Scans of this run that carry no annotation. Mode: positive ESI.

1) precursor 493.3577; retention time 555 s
pk 109.068 25
pk 127.109 19
pk 129.990 21
pk 226.961 18
pk 327.249 100
pk 328.247 18
pk 398.871 18
pk 457.304 23
pk 457.751 30
pk 491.318 19

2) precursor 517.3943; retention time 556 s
pk 107.965 23
pk 140.951 23
pk 160.972 23
pk 233.113 100
pk 263.205 26
pk 379.928 19
pk 514.914 19
pk 515.382 44
pk 515.416 36
pk 515.845 23

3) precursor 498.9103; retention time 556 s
pk 90.978 13
pk 158.963 19
pk 226.956 72
pk 294.936 14
pk 362.925 19
pk 415.253 15
pk 430.918 23
pk 456.312 21
pk 458.339 12
pk 497.381 100

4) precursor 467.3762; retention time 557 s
pk 90.979 19
pk 107.086 19
pk 196.120 18
pk 226.946 38
pk 265.964 24
pk 351.835 20
pk 352.818 22
pk 429.309 16
pk 465.362 15
pk 467.371 100

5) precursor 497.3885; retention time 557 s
pk 103.982 17
pk 158.964 52
pk 165.096 16
pk 197.052 19
pk 213.141 16
pk 226.954 100
pk 270.216 19
pk 455.321 22
pk 495.342 21
pk 495.394 41

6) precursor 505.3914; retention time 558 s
pk 278.234 49
pk 287.141 51
pk 351.220 39
pk 371.822 37
pk 465.161 48
pk 502.342 44
pk 502.846 89
pk 503.348 100
pk 503.394 43
pk 503.837 55

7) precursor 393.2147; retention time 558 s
pk 150.132 47
pk 219.212 56
pk 226.952 54
pk 237.187 53
pk 257.043 48
pk 279.115 53
pk 322.302 45
pk 327.215 39
pk 349.901 61
pk 391.190 100

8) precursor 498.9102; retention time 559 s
pk 158.967 77
pk 226.956 100
pk 273.186 22
pk 347.798 18
pk 362.930 47
pk 455.323 26
pk 456.330 43
pk 497.243 22
pk 497.286 19
pk 497.374 60

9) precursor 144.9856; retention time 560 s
pk 103.957 17
pk 121.968 83
pk 122.969 5
pk 131.963 33
pk 132.968 3
pk 144.984 100

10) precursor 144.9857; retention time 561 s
pk 103.957 18
pk 121.967 74
pk 123.966 2
pk 131.963 28
pk 132.965 2
pk 144.983 100

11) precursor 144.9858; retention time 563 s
pk 103.956 12
pk 121.967 100
pk 123.964 3
pk 131.963 23
pk 144.984 93

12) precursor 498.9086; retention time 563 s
pk 158.965 25
pk 164.940 11
pk 226.955 100
pk 227.958 14
pk 228.956 12
pk 294.931 11
pk 332.300 12
pk 496.310 12
pk 496.346 12
pk 497.268 15

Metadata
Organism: Homo sapiens
Instrument: maXis
Study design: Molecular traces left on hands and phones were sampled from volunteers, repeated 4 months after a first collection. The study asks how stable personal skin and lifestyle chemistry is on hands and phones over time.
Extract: ethanol-water (1:1)
Material: phone surface swab
Method: maXis Impact, ESI positive
Time: 4 months after first collection (Time2)
Project: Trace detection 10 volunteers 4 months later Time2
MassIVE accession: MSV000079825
